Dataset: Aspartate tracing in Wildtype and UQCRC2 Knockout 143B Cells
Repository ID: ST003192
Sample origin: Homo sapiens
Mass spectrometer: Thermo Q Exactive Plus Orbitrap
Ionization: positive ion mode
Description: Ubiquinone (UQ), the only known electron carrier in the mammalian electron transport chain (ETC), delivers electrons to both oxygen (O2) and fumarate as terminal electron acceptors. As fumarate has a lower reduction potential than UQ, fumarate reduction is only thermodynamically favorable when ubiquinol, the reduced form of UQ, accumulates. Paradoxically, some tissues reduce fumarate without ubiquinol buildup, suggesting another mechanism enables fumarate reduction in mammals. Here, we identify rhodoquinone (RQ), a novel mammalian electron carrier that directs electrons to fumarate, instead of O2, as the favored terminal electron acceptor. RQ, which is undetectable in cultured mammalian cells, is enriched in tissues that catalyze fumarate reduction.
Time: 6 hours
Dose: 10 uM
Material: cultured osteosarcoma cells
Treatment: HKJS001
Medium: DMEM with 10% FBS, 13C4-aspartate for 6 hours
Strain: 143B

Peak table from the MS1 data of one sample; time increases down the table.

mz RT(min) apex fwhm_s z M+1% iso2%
270.242 12.64 3.3e4 23 - - -
165.102 12.64 3.2e4 13 - - -
131.089 12.66 1.7e5 22 - - -
100.040 12.66 3.1e4 16 - - -
236.164 12.66 2.6e4 7 - - -
211.169 12.69 4.0e4 16 - - -
304.175 12.69 3.1e4 25 - - -
198.128 12.71 4.8e4 71 - - -
159.157 12.71 3.4e4 9 - - -
207.138 12.71 3.0e4 22 - - -
226.216 12.71 2.8e4 13 - - -
194.045 12.74 9.7e4 15 - - -
366.040 12.74 8.3e4 16 - - -
212.055 12.74 7.3e4 13 - - -
555.145 12.74 5.5e4 12 - - -
179.106 12.74 3.2e4 15 - - -
221.117 12.74 3.0e4 10 - - -
131.053 12.74 2.5e4 6 - - -
326.089 12.76 8.1e4 16 - - -
325.143 12.76 4.0e4 32 - - -
348.071 12.76 4.0e4 15 - - -
185.110 12.79 2.5e5 6 - - -
360.032 12.79 1.7e5 15 - - -
243.185 12.79 1.4e5 15 1 24 -
276.071 12.79 1.2e5 13 - - -
286.055 12.79 9.2e4 16 - - -
385.072 12.79 7.5e4 13 - - -
258.060 12.79 7.0e4 15 - - -
143.118 12.79 4.5e4 15 - - -
122.096 12.79 4.3e4 323 - - -
442.022 12.79 4.2e4 13 - - -
280.096 12.79 4.1e4 68 - - -
150.055 12.79 3.8e4 13 - - -
99.092 12.79 3.7e4 28 - - -
227.154 12.79 3.6e4 64 - - -
429.278 12.79 3.2e4 13 - - -
115.131 12.79 3.0e4 45 - - -
214.253 12.79 2.9e4 15 - - -
199.132 12.79 2.8e4 25 - - -
206.190 12.79 2.7e4 19 - - -
214.180 12.81 4.0e4 61 - - -
212.108 12.81 3.3e4 16 - - -
74.100 12.81 3.0e4 9 - - -
283.190 12.83 3.6e4 25 - - -
185.081 12.83 3.4e4 20 - - -
187.107 12.83 3.2e4 7 - - -
90.018 12.83 3.1e4 19 - - -
123.051 12.83 3.0e4 20 - - -
137.065 12.86 1.3e5 9 - - -
173.156 12.86 3.8e4 31 - - -
135.117 12.86 3.3e4 12 - - -
127.075 12.88 4.7e4 294 - - -
216.123 12.88 4.2e4 74 - - -
140.070 12.91 3.1e4 16 - - -
214.159 12.91 3.1e4 23 - - -
308.279 12.93 4.0e4 83 - - -
174.149 12.93 3.2e4 67 - - -
157.097 12.96 3.6e4 52 - - -
125.060 12.96 3.2e4 42 - - -
134.060 12.98 4.2e4 184 - - -
98.060 12.98 3.8e4 13 - - -
97.040 12.98 3.8e4 48 - - -
213.148 12.98 3.5e4 15 - - -
169.122 12.98 3.2e4 12 - - -
171.100 13.00 6.9e4 32 - - -
175.110 13.00 5.4e4 17 - - -
124.112 13.00 4.9e4 237 - - -
206.154 13.00 4.5e4 29 - - -
164.128 13.00 3.6e4 13 - - -
238.167 13.00 3.6e4 26 - - -
281.247 13.00 3.6e4 49 - - -
211.133 13.00 3.5e4 22 - - -
108.056 13.00 3.1e4 10 - - -
241.216 13.03 3.7e4 15 - - -
173.165 13.03 3.1e4 17 - - -
299.258 13.03 2.9e4 16 - - -
175.125 13.05 5.2e4 16 - - -
220.925 13.05 5.0e4 109 - - -
237.954 13.05 3.0e4 9 - - -
134.098 13.05 2.6e4 13 - - -
179.106 13.08 3.5e4 13 - - -
166.046 13.08 3.3e4 35 - - -
130.097 13.10 2.1e5 23 - - -
160.097 13.10 4.2e4 80 - - -
198.112 13.10 3.5e4 16 - - -
219.083 13.13 5.3e4 13 - - -
92.058 13.13 4.0e4 134 - - -
282.279 13.13 4.0e4 93 - - -
201.123 13.13 3.8e4 22 - - -
176.093 13.13 3.7e4 90 - - -
420.331 13.15 5.2e4 36 - - -
295.226 13.15 4.6e4 57 - - -
204.138 13.15 4.4e4 313 - - -
429.278 13.15 4.2e4 7 - - -
204.123 13.15 4.1e4 16 - - -
192.102 13.15 3.9e4 23 - - -
202.122 13.15 3.2e4 22 - - -
174.124 13.15 3.1e4 17 - - -
239.163 13.15 2.5e4 12 - - -
137.066 13.17 2.3e5 20 - - -
158.092 13.17 2.3e5 22 - - -
139.075 13.17 1.4e5 63 - - -
386.206 13.17 1.1e5 23 - - -
137.060 13.17 7.8e4 35 - - -
238.114 13.17 7.3e4 20 - - -
332.185 13.17 3.2e4 93 - - -
178.159 13.17 3.1e4 7 - - -
243.185 13.20 2.1e5 6 1 21 -
176.116 13.20 2.1e5 23 - - -
133.076 13.20 1.1e5 13 - - -
198.128 13.20 7.3e4 9 - - -
137.060 13.20 7.2e4 15 - - -
157.108 13.20 4.9e4 22 - - -
228.123 13.20 4.7e4 31 - - -
164.070 13.20 4.6e4 19 - - -
127.123 13.20 4.3e4 23 - - -
159.157 13.20 4.1e4 7 - - -
235.080 13.20 3.7e4 28 - - -
252.163 13.22 1.9e5 25 2 26 -
219.108 13.22 9.8e4 20 - - -
137.082 13.22 5.8e4 22 - - -
137.123 13.22 4.3e4 36 - - -
90.018 13.22 4.3e4 16 - - -
418.379 13.22 4.3e4 17 - - -
163.123 13.22 4.2e4 117 - - -
102.013 13.22 3.9e4 20 - - -
364.226 13.22 3.1e4 9 - - -
90.080 13.22 3.0e4 22 - - -
137.075 13.25 2.1e5 42 - - -
185.111 13.25 2.1e5 10 - - -
197.101 13.25 1.5e5 22 - - -
137.089 13.25 6.3e4 13 - - -
79.042 13.25 4.4e4 15 - - -
283.190 13.25 3.4e4 22 - - -
119.060 13.27 5.3e4 23 - - -
197.117 13.27 3.3e4 29 - - -
612.180 13.27 2.9e4 15 - - -
124.041 13.29 1.4e5 35 - - -
177.091 13.29 4.0e4 89 - - -
221.153 13.29 3.6e4 15 - - -
184.133 13.32 5.1e4 140 - - -
160.116 13.32 4.2e4 76 - - -
259.956 13.32 3.9e4 84 - - -
162.091 13.32 3.8e4 13 - - -
135.117 13.32 3.6e4 48 - - -
269.247 13.32 3.4e4 15 - - -
91.095 13.32 3.0e4 15 - - -
134.098 13.32 2.8e4 9 - - -
352.305 13.32 2.6e4 7 - - -
195.101 13.34 3.1e4 10 - - -
255.195 13.37 2.8e4 17 - - -
102.055 13.39 4.1e4 125 - - -
213.148 13.39 3.6e4 34 - - -
185.128 13.39 3.5e4 29 - - -
147.117 13.39 2.9e4 32 - - -
241.216 13.42 3.7e4 42 - - -
537.165 13.42 3.2e4 17 - - -
179.106 13.42 2.9e4 36 - - -
243.185 13.44 2.2e5 12 - - -
183.185 13.44 1.8e5 7 - - -
274.216 13.44 4.2e4 99 - - -
145.985 13.44 3.8e4 63 - - -
118.123 13.44 3.6e4 35 - - -
420.331 13.46 2.8e4 13 - - -
171.101 13.49 5.3e4 23 - - -
182.154 13.49 3.3e4 16 - - -
173.156 13.51 4.1e4 28 - - -
140.004 13.51 3.7e4 51 - - -
126.066 13.51 3.3e4 36 - - -
126.128 13.51 3.3e4 13 - - -
280.104 13.51 2.6e4 28 - - -
238.167 13.54 2.9e4 16 - - -
146.154 13.54 2.7e4 12 - - -
263.081 13.56 3.9e4 19 - - -
181.059 13.56 3.5e4 25 - - -
287.241 13.59 4.2e4 38 - - -
270.242 13.59 3.3e4 31 - - -
192.174 13.59 3.1e4 12 - - -
101.071 13.59 3.0e4 16 - - -
82.066 13.59 2.8e4 15 - - -
138.102 13.59 2.7e4 15 - - -
322.992 13.61 4.3e4 35 - - -
227.200 13.61 4.2e4 36 - - -
143.081 13.61 2.6e4 19 - - -
171.143 13.63 5.4e4 16 - - -
177.127 13.63 3.7e4 13 - - -
235.080 13.63 3.3e4 12 - - -
79.042 13.63 3.3e4 71 - - -
214.158 13.63 2.9e4 16 - - -
167.118 13.63 2.8e4 10 - - -
124.041 13.66 1.3e5 124 - - -
99.056 13.66 3.7e4 26 - - -
189.134 13.68 8.8e4 19 - - -
102.013 13.68 4.0e4 25 - - -
127.112 13.68 3.2e4 32 - - -
164.930 13.71 3.9e4 119 - - -
105.954 13.71 3.5e4 41 - - -
237.184 13.71 3.0e4 38 - - -
198.112 13.71 2.2e4 16 - - -
281.247 13.73 3.1e4 47 - - -
226.216 13.73 2.9e4 22 - - -
388.253 13.73 2.9e4 12 - - -
358.233 13.73 2.9e4 35 - - -
127.123 13.73 2.7e4 22 - - -
185.111 13.76 1.9e5 6 - - -
185.117 13.76 4.4e4 178 - - -
165.102 13.76 3.1e4 19 - - -
399.250 13.76 2.5e4 19 - - -
162.091 13.78 3.6e4 15 - - -
238.167 13.78 3.5e4 10 - - -
212.081 13.78 3.4e4 7 - - -
115.075 13.78 3.1e4 41 - - -
173.156 13.80 3.8e4 57 - - -
225.184 13.80 2.6e4 9 - - -
199.133 13.83 3.6e4 20 - - -
352.305 13.83 3.3e4 50 - - -
153.102 13.83 3.3e4 13 - - -
140.986 13.83 3.0e4 39 - - -
280.263 13.83 2.9e4 18 - - -
179.143 13.83 2.4e4 7 - - -
108.056 13.85 2.8e4 10 - - -
171.101 13.88 4.7e4 18 - - -
134.098 13.88 3.2e4 60 - - -
212.127 13.88 3.2e4 9 - - -
127.098 13.88 2.4e4 15 - - -
263.081 13.90 3.3e4 28 - - -
137.025 13.90 3.3e4 48 - - -
143.081 13.93 3.3e4 13 - - -
312.165 13.93 3.0e4 15 - - -
118.069 13.93 2.5e4 18 - - -
88.073 13.95 7.2e4 22 - - -
126.128 13.95 3.4e4 31 - - -
195.101 13.95 2.9e4 15 - - -
197.117 13.97 4.6e4 31 - - -
181.059 13.97 4.0e4 76 - - -
759.220 13.97 3.8e4 47 - - -
265.216 13.97 3.3e4 32 - - -
173.074 14.00 2.6e4 9 - - -
120.972 14.02 2.7e4 12 - - -
374.324 14.02 2.5e4 12 - - -
171.101 14.05 4.8e4 20 - - -
243.185 14.07 5.1e4 18 - - -
151.112 14.07 4.7e4 29 - - -
179.106 14.07 3.7e4 99 - - -
99.092 14.07 3.6e4 61 - - -
225.185 14.07 2.7e4 7 - - -
236.164 14.07 2.6e4 12 - - -
164.115 14.10 3.9e4 89 - - -
251.185 14.10 3.5e4 32 - - -
280.096 14.10 3.0e4 48 - - -
283.226 14.10 2.6e4 7 - - -
103.087 14.12 3.5e4 25 - - -
90.080 14.12 2.9e4 26 - - -
204.007 14.12 2.8e4 13 - - -
88.080 14.14 6.7e4 9 - - -
308.279 14.14 4.0e4 114 - - -
178.086 14.14 3.1e4 32 - - -
159.149 14.14 3.0e4 13 - - -
226.216 14.14 2.7e4 9 - - -
212.108 14.14 2.6e4 25 - - -
88.073 14.17 7.6e4 31 - - -
171.100 14.17 4.6e4 39 - - -
233.967 14.17 4.6e4 29 - - -
235.080 14.17 3.6e4 41 - - -
164.128 14.17 3.1e4 12 - - -
221.117 14.19 3.5e4 31 - - -
197.017 14.19 3.0e4 25 - - -
241.216 14.22 3.8e4 12 - - -
141.138 14.22 3.5e4 34 - - -
185.128 14.22 3.1e4 35 - - -
211.133 14.22 3.1e4 39 - - -
118.123 14.24 3.4e4 39 - - -
169.122 14.27 3.1e4 35 - - -
227.163 14.27 3.0e4 13 - - -
141.983 14.29 4.8e4 208 - - -
108.056 14.31 2.7e4 7 - - -
229.143 14.31 2.4e4 15 - - -
206.117 14.34 2.9e4 12 - - -
127.123 14.34 2.9e4 13 - - -
100.040 14.36 3.1e4 23 - - -
198.001 14.36 3.1e4 18 - - -
226.216 14.36 2.6e4 19 - - -
166.107 14.36 2.4e4 12 - - -
237.184 14.39 3.6e4 12 - - -
122.060 14.39 3.4e4 31 - - -
322.992 14.39 3.3e4 18 - - -
225.148 14.39 2.6e4 15 - - -
235.117 14.39 2.5e4 18 - - -
144.927 14.39 2.3e4 9 - - -
162.091 14.41 3.1e4 29 - - -
126.128 14.44 3.9e4 102 - - -
226.180 14.46 4.0e4 61 - - -
171.143 14.49 4.7e4 38 - - -
213.148 14.49 4.1e4 53 - - -
165.102 14.49 3.1e4 25 - - -
166.046 14.49 2.5e4 6 - - -
171.157 14.51 5.4e4 20 - - -
115.075 14.51 3.2e4 16 - - -
145.097 14.51 3.2e4 79 - - -
198.112 14.51 3.0e4 18 - - -
332.185 14.51 3.0e4 15 - - -
199.133 14.53 3.3e4 25 - - -
101.071 14.56 3.3e4 54 - - -
201.123 14.56 3.0e4 15 - - -
299.258 14.56 3.0e4 7 - - -
171.101 14.58 5.8e4 63 - - -
155.990 14.58 3.6e4 48 - - -
335.278 14.58 3.6e4 69 - - -
685.201 14.58 3.4e4 10 - - -
210.112 14.58 3.2e4 16 - - -
147.117 14.58 3.2e4 20 - - -
342.300 14.58 3.1e4 25 - - -
225.185 14.58 3.0e4 26 - - -
402.321 14.58 2.9e4 9 - - -
257.967 14.58 2.9e4 58 - - -
143.118 14.58 2.7e4 22 - - -
262.180 14.58 2.6e4 12 - - -
134.117 14.58 2.5e4 7 - - -
125.060 14.61 4.1e4 69 - - -
211.169 14.61 3.9e4 15 - - -
264.195 14.61 3.5e4 39 - - -
760.218 14.61 3.3e4 18 - - -
270.242 14.61 3.1e4 35 - - -
211.096 14.61 2.9e4 29 - - -
269.247 14.61 2.7e4 22 - - -
173.165 14.63 4.4e4 9 - - -
123.051 14.63 3.7e4 92 - - -
288.195 14.63 3.1e4 9 - - -
325.220 14.63 2.7e4 19 - - -
214.253 14.63 2.6e4 10 - - -
138.102 14.63 2.5e4 12 - - -
204.123 14.66 3.8e4 67 - - -
219.174 14.66 3.5e4 16 - - -
159.157 14.66 3.2e4 80 - - -
444.404 14.66 3.2e4 31 - - -
198.112 14.66 3.0e4 10 - - -
178.086 14.66 2.7e4 25 - - -
162.091 14.68 3.9e4 10 - - -
144.927 14.68 3.3e4 16 - - -
281.247 14.68 3.0e4 12 - - -
210.149 14.68 3.0e4 28 - - -
212.081 14.70 4.6e4 89 - - -
123.060 14.70 3.1e4 9 - - -
265.216 14.70 3.0e4 7 - - -
206.190 14.70 2.9e4 9 - - -
90.018 14.73 3.8e4 102 - - -
140.070 14.73 3.3e4 54 - - -
280.096 14.73 2.9e4 18 - - -
171.156 14.75 5.5e4 9 - - -
202.122 14.75 3.2e4 10 - - -
399.250 14.78 3.2e4 15 - - -
237.185 14.78 2.9e4 13 - - -
90.080 14.78 2.9e4 12 - - -
220.169 14.83 2.4e4 16 - - -
201.123 14.85 3.8e4 12 - - -
236.164 14.85 2.9e4 18 - - -
181.086 14.85 2.5e4 12 - - -
171.156 14.87 5.2e4 13 - - -
171.143 14.87 4.3e4 7 - - -
120.972 14.87 2.7e4 28 - - -
228.123 14.90 4.4e4 71 - - -
182.154 14.90 3.6e4 9 - - -
214.159 14.90 3.0e4 38 - - -
211.133 14.90 2.7e4 10 - - -
388.253 14.90 2.6e4 16 - - -
282.279 14.92 3.6e4 26 - - -
187.107 14.92 3.3e4 19 - - -
165.102 14.92 3.0e4 20 - - -
332.185 14.95 4.1e4 44 - - -
207.138 14.95 3.7e4 73 - - -
100.040 14.95 3.0e4 9 - - -
179.143 14.95 2.9e4 16 - - -
252.144 14.95 2.7e4 15 - - -
241.216 14.97 4.5e4 47 - - -
173.165 14.97 3.4e4 57 - - -
299.257 15.00 3.6e4 10 - - -
155.118 15.02 3.0e4 39 - - -
136.087 15.02 2.7e4 18 - - -
140.004 15.04 3.6e4 85 - - -
420.331 15.04 3.1e4 16 - - -
235.080 15.04 3.0e4 23 - - -
223.075 15.04 2.8e4 6 - - -
212.108 15.07 3.5e4 22 - - -
127.123 15.07 3.5e4 51 - - -
122.096 15.07 3.4e4 61 - - -
227.164 15.07 3.0e4 29 - - -
325.220 15.07 2.7e4 15 - - -
147.117 15.07 2.3e4 22 - - -
364.226 15.09 3.8e4 32 - - -
175.112 15.09 3.2e4 48 - - -
265.216 15.09 3.1e4 9 - - -
258.110 15.14 3.6e4 12 - - -
143.118 15.14 3.5e4 18 - - -
153.102 15.14 3.0e4 10 - - -
206.139 15.14 2.6e4 19 - - -
198.149 15.17 4.5e4 373 - - -
444.404 15.17 3.6e4 58 - - -
103.087 15.17 3.2e4 15 - - -
342.300 15.17 3.2e4 28 - - -
115.075 15.17 3.1e4 23 - - -
